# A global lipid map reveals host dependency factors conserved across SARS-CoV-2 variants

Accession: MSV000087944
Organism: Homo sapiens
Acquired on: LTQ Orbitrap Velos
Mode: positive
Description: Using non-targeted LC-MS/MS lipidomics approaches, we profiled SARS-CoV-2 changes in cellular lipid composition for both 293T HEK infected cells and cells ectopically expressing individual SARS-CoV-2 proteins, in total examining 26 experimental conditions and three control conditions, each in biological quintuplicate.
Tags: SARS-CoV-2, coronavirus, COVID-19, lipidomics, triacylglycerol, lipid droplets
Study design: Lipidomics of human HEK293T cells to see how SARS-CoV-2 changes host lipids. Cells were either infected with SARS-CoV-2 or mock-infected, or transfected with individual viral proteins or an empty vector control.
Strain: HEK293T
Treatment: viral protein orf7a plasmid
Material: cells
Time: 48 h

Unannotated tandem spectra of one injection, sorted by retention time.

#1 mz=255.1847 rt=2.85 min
186.9200, 100%
237.1543, 48%
173.0064, 29%
219.0347, 25%
195.1152, 17%
157.0114, 16%
123.0843, 14%
121.0075, 14%
119.1209, 14%
211.1409, 11%
151.0900, 10%
183.1273, 9%
201.2525, 9%
223.1436, 6%
58.0476, 6%
199.1353, 5%

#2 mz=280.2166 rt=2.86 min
262.2906, 100%
206.2002, 74%
165.0594, 30%
105.0962, 23%
140.0260, 20%
210.2123, 14%
129.1212, 13%
239.2473, 11%
222.1542, 11%
219.2094, 9%
150.0315, 8%
138.8402, 7%
208.1884, 3%

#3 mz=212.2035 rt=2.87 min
195.1785, 100%
194.1816, 86%
86.0542, 52%
142.1802, 33%
140.1323, 23%
150.0605, 21%
136.1503, 11%
153.1189, 9%
116.1254, 9%
126.0767, 8%
154.1433, 8%
123.0596, 4%
127.1551, 4%

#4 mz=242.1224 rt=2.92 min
225.2514, 100%
224.2458, 38%
142.0920, 12%
123.1435, 7%
207.1852, 6%
134.9136, 6%
200.1965, 5%
223.1993, 4%
114.0367, 2%

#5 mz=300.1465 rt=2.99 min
283.1931, 100%
282.1459, 36%
254.1916, 13%
262.0174, 11%
255.2961, 9%
268.3029, 8%
256.0423, 8%
238.8964, 8%
201.0309, 7%
203.1626, 6%
212.2516, 5%
138.0278, 5%
215.2028, 5%
198.2152, 4%
226.1884, 4%
155.0235, 4%
253.1206, 3%
267.2076, 2%
210.9664, 2%
243.1184, 2%

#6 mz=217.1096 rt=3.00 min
199.2229, 100%
173.1846, 79%
155.0937, 54%
158.1104, 24%
143.1037, 12%
200.1458, 12%
141.0932, 7%
157.1115, 7%
161.0865, 6%
185.0986, 4%
125.0545, 3%
176.1566, 3%
111.1141, 2%

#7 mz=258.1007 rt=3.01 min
258.0982, 100%
138.0778, 2%
235.8352, 2%
178.9976, 2%
159.9197, 2%
169.1903, 2%
254.8539, 2%

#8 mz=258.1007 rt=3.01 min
240.2414, 100%
241.2049, 74%
230.2251, 20%
198.1052, 16%
231.1830, 15%
216.2742, 14%
142.0182, 8%
222.1029, 5%
226.1833, 5%
166.1902, 4%

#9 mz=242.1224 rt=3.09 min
225.1407, 100%
224.2362, 83%
223.1794, 35%
205.2314, 25%
167.2038, 14%
181.1769, 6%
214.2527, 6%
111.1484, 3%
196.1359, 2%

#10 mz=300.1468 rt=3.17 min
283.2839, 100%
268.3214, 77%
282.3119, 72%
226.2771, 25%
264.2974, 17%
240.1761, 12%
207.8379, 10%
269.2401, 7%
116.1128, 6%
210.1614, 5%
87.0986, 4%
166.1162, 4%
265.1531, 4%
267.1321, 4%
196.1336, 4%

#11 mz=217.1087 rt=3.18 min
173.0742, 100%
199.1735, 54%
155.0918, 50%
129.0870, 17%
175.1235, 17%
168.1507, 16%
130.0812, 12%
179.1591, 8%
85.0591, 7%
89.0174, 7%
125.0794, 5%
168.9728, 5%
83.1110, 5%
158.0349, 3%

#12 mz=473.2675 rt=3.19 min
456.3224, 100%
415.2527, 51%
400.3497, 21%
385.1476, 15%
431.3679, 14%
384.4467, 12%
209.0968, 12%
390.8707, 9%
357.0941, 9%
363.2105, 9%
309.1274, 8%
386.1859, 8%
295.1755, 6%
255.2259, 6%
341.0916, 6%
427.1410, 6%
381.1692, 6%
413.1449, 6%
281.2157, 5%
177.1266, 4%
171.1961, 3%
267.1308, 3%
404.8944, 3%
414.1951, 2%
391.8055, 2%
361.0282, 2%

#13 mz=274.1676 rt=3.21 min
171.9630, 100%
256.3030, 70%
239.1789, 59%
196.2484, 29%
200.2062, 24%
230.2449, 20%
174.2048, 16%
257.0221, 15%
206.0909, 11%
214.1404, 8%
204.1960, 6%
141.0721, 6%
242.1760, 2%

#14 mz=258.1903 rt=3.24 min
156.1219, 100%
231.0162, 92%
144.0751, 23%
157.1832, 23%
241.0688, 20%
198.2050, 19%
230.1689, 19%
241.7572, 19%
232.0967, 7%
226.2424, 5%
103.1210, 5%

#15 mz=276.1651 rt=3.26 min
218.2054, 100%
173.0527, 21%
234.2505, 20%
232.2462, 16%
144.1723, 10%
257.2464, 9%
258.7296, 8%
133.9531, 8%
101.1138, 7%
216.8640, 7%
200.2520, 6%
135.0331, 6%
182.2011, 3%
242.2080, 3%
118.0824, 3%

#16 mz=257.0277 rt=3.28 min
230.0149, 100%
172.9566, 72%
257.0258, 6%
142.1592, 3%
162.9340, 2%
192.8322, 2%
204.2433, 2%
206.1286, 2%

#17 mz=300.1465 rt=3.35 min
282.2742, 100%
268.3257, 75%
283.2127, 62%
254.2352, 36%
269.2277, 20%
147.1113, 17%
95.1049, 15%
242.1299, 14%
240.2186, 12%
127.1668, 11%
134.0717, 10%
281.0087, 10%
123.1307, 9%
183.0664, 8%
280.2047, 7%
207.1559, 6%
106.0079, 6%
224.1512, 5%
226.2223, 4%
144.1870, 2%

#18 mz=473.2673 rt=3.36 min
456.3138, 100%
415.1348, 58%
455.1379, 44%
390.8313, 34%
441.1547, 27%
437.3516, 23%
343.1520, 18%
135.0702, 17%
406.2681, 16%
251.2967, 16%
306.0075, 14%
309.3181, 13%
413.1628, 12%
218.2524, 11%
353.8557, 11%
161.0096, 10%
279.1940, 10%
239.0790, 9%
389.0454, 9%
327.1745, 9%
416.0123, 9%
357.6827, 8%
184.1285, 8%
175.1943, 8%
267.0133, 8%
345.2141, 6%
341.1634, 6%
134.0824, 6%
393.2277, 5%
364.2777, 5%
404.9795, 5%
88.9253, 5%
255.2092, 5%
129.0345, 4%
315.1788, 4%
407.1191, 4%

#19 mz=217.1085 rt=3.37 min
155.0960, 100%
199.0514, 92%
173.1954, 66%
157.1481, 14%
158.1017, 12%
110.9864, 9%
176.1176, 9%
73.0992, 8%
143.1070, 7%
89.0987, 6%
128.8650, 4%
55.0308, 2%

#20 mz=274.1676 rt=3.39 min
257.0184, 100%
172.1626, 53%
232.0829, 36%
139.0231, 26%
238.0621, 23%
206.0508, 19%
213.7574, 19%
172.8688, 16%
188.8761, 8%
60.0710, 6%

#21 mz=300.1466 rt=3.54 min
282.3205, 100%
283.2227, 99%
268.3264, 87%
254.2663, 34%
188.0485, 22%
198.0906, 19%
241.2686, 18%
227.2414, 14%
281.2138, 13%
238.2589, 12%
213.1646, 11%
243.1236, 11%
199.2398, 10%
216.1350, 8%
247.1209, 7%
283.8698, 6%
267.0767, 5%
100.9060, 4%
125.1355, 3%
145.1110, 3%

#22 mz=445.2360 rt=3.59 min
429.1539, 100%
362.9462, 40%
436.7305, 30%
385.1732, 24%
240.7939, 19%
387.1784, 18%
341.1072, 18%
361.6563, 13%
427.4166, 11%
300.1481, 10%
384.4052, 8%
242.0359, 7%
428.3094, 7%
265.2542, 5%
333.0864, 4%
400.9604, 4%
199.1244, 4%
413.3659, 4%
409.4031, 4%
149.1567, 4%
338.2162, 4%
253.1298, 4%
239.0602, 3%
325.0159, 3%
173.1497, 3%
342.7751, 3%
178.0904, 2%
151.0599, 2%
156.9382, 2%

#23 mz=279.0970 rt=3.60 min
195.0898, 100%
205.1726, 65%
89.0208, 48%
177.1326, 26%
133.1345, 26%
85.0904, 14%
151.1566, 11%
149.0879, 11%
262.3035, 8%
246.2721, 8%
243.2408, 8%
149.9122, 8%
159.1595, 8%
222.9626, 7%
221.0283, 7%
220.1277, 5%
94.1226, 5%
125.0833, 5%
138.1555, 3%
217.1831, 2%

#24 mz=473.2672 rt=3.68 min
456.3304, 100%
413.3185, 71%
455.2672, 67%
391.1140, 55%
355.1423, 48%
327.4008, 46%
445.4252, 33%
357.2597, 32%
165.0472, 32%
457.1821, 28%
311.3530, 27%
382.4447, 22%
393.9732, 22%
341.2201, 22%
249.1320, 21%
385.2740, 16%
383.9695, 15%
389.0609, 15%
187.0877, 15%
308.9126, 15%
438.5306, 15%
312.1372, 14%
243.9579, 11%
316.1988, 11%
440.3189, 9%
441.3118, 9%
398.1599, 9%
200.1698, 8%
383.1171, 8%
353.4236, 7%
284.2502, 6%
255.3065, 6%
184.9476, 6%
431.0247, 3%
359.3259, 2%
428.2901, 2%

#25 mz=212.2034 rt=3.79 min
136.1122, 100%
179.1754, 60%
109.0344, 32%
142.1285, 25%
138.1832, 17%
153.1869, 16%

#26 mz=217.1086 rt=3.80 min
173.1871, 100%
199.2505, 69%
155.1469, 35%
158.0892, 29%
129.1250, 14%
143.1421, 12%
111.1043, 6%
130.1208, 5%

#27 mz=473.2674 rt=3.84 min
415.2193, 100%
456.3754, 71%
455.4264, 33%
335.3793, 27%
387.0536, 27%
391.2940, 23%
433.9341, 22%
409.3514, 21%
343.3363, 19%
393.1438, 19%
206.1396, 17%
276.9129, 14%
189.1994, 13%
454.4417, 13%
427.4946, 11%
416.3163, 9%
429.3463, 8%
240.9657, 5%
428.2996, 5%
441.5405, 5%
403.9646, 4%
174.1176, 4%

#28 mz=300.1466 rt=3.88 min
282.1511, 100%
283.1602, 82%
268.2267, 28%
189.1220, 20%
253.2430, 16%
218.1187, 13%
272.3067, 12%
95.1027, 11%
254.1549, 10%
283.8039, 7%
198.1087, 6%
257.1951, 5%
96.9873, 4%
68.9119, 3%
231.0167, 3%

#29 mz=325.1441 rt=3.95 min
142.9910, 100%
307.3561, 49%
265.3332, 14%
267.1653, 12%
289.3124, 12%
135.0316, 11%
251.2896, 11%
281.2835, 10%
283.1734, 8%
272.2954, 7%
186.1600, 7%
266.3046, 6%
308.3248, 6%
255.3220, 5%
182.1921, 5%
296.1775, 4%
213.0131, 4%
237.2731, 3%

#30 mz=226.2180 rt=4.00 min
208.1885, 100%
167.1916, 61%
150.1003, 56%
209.1107, 53%
193.2464, 42%
138.1618, 30%
166.1290, 17%
122.1132, 16%
155.1814, 14%
184.1722, 7%
192.2331, 5%
141.1037, 4%

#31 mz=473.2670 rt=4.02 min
456.3761, 100%
413.1656, 80%
302.6826, 66%
455.4009, 64%
399.1805, 47%
391.0547, 37%
191.1150, 30%
378.2823, 29%
388.9170, 26%
357.3427, 26%
267.1710, 25%
415.3519, 25%
177.2059, 23%
301.1609, 22%
387.9297, 19%
329.0181, 18%
325.2522, 15%
192.9067, 14%
457.2174, 14%
320.9865, 14%
311.2577, 12%
436.7201, 11%
361.0467, 10%
132.9190, 9%
241.0090, 7%

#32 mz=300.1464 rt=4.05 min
300.1463, 100%
268.2648, 2%
228.8922, 1%
108.1010, 1%
151.0632, 1%

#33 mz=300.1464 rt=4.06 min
282.3456, 100%
283.2877, 72%
240.1165, 19%
239.1310, 11%
191.1704, 10%
269.3017, 9%
257.2779, 9%
145.1552, 7%
255.2249, 7%
153.1931, 7%
259.0370, 6%
156.1742, 5%
171.0641, 5%
258.3050, 5%
127.1063, 4%
241.0928, 3%
210.2458, 3%
119.0725, 3%

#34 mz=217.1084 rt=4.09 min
173.1133, 100%
155.1235, 42%
199.1565, 37%
129.1074, 12%
158.0521, 8%
111.1526, 8%
143.0396, 7%
139.1250, 7%
175.0717, 4%

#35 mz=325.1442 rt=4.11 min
142.8719, 100%
281.1977, 29%
307.3670, 26%
280.1905, 17%
265.1920, 16%
293.1034, 13%
308.2783, 12%
223.1503, 11%
253.0878, 11%
211.1092, 7%
233.2566, 7%
197.1761, 6%
161.1930, 6%
173.0804, 5%
95.0934, 4%
177.1464, 4%
269.1995, 4%
163.1467, 3%
219.1765, 3%
109.1465, 3%
166.8629, 3%
165.1090, 2%

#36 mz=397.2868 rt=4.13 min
271.1440, 100%
117.0526, 85%
379.3696, 35%
315.2294, 22%
339.1632, 20%
380.3010, 17%
337.0544, 15%
241.2009, 13%
338.3120, 13%
229.1034, 10%
181.1694, 10%
341.1556, 10%
312.2179, 9%
305.0966, 8%
352.3635, 5%
285.6916, 5%
142.1410, 5%
89.0319, 5%
299.3023, 4%
291.2589, 4%
171.0464, 4%
363.3648, 4%
381.1671, 4%
209.0978, 3%
215.2205, 3%
253.1278, 3%
131.1508, 2%
177.1426, 2%
122.9855, 2%
222.1462, 2%

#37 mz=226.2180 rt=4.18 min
208.2560, 100%
193.1130, 80%
194.1810, 75%
166.1382, 69%
167.0895, 56%
209.2159, 50%
140.1194, 32%
122.1069, 27%
138.1346, 26%
150.0912, 26%
198.0474, 23%
157.9974, 21%
155.1658, 13%
141.1414, 10%
148.0361, 10%
168.0673, 9%
156.1111, 9%
170.1861, 8%
123.0857, 4%
95.1180, 3%

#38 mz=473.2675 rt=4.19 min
455.1440, 100%
456.3290, 76%
395.3441, 71%
413.1206, 46%
444.5463, 41%
350.3236, 41%
429.2007, 29%
419.4352, 26%
269.1018, 25%
267.2904, 21%
299.1597, 19%
377.1570, 19%
404.9349, 18%
357.1188, 15%
397.3600, 14%
207.0935, 14%
232.1094, 14%
415.7885, 14%
223.1052, 13%
390.9629, 12%
255.0541, 12%
153.1031, 11%
445.5168, 10%
294.3204, 10%
388.1162, 10%
338.9789, 9%
295.2515, 9%
316.2010, 9%
308.9044, 5%
283.3283, 4%
453.7876, 4%
370.4022, 3%
246.1981, 3%

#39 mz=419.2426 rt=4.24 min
265.2505, 100%
378.2086, 89%
337.2574, 81%
275.0675, 77%
402.4865, 77%
400.1809, 65%
410.8131, 62%
149.0560, 59%
135.1221, 44%
271.0061, 39%
278.9408, 33%
341.3716, 32%
403.2927, 32%
127.0817, 31%
360.1684, 30%
211.0458, 30%
349.2179, 28%
401.3844, 28%
207.1738, 25%
315.2879, 23%
405.3506, 21%
273.8252, 20%
85.1002, 17%
209.0602, 17%
356.3552, 15%
255.0696, 14%
359.2014, 14%
154.9678, 14%
164.8838, 12%
293.2458, 10%
345.1528, 9%
360.7728, 8%
236.8928, 7%
167.2176, 6%
247.2606, 6%
351.3677, 6%

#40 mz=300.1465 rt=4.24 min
300.1462, 100%
100.0086, 1%
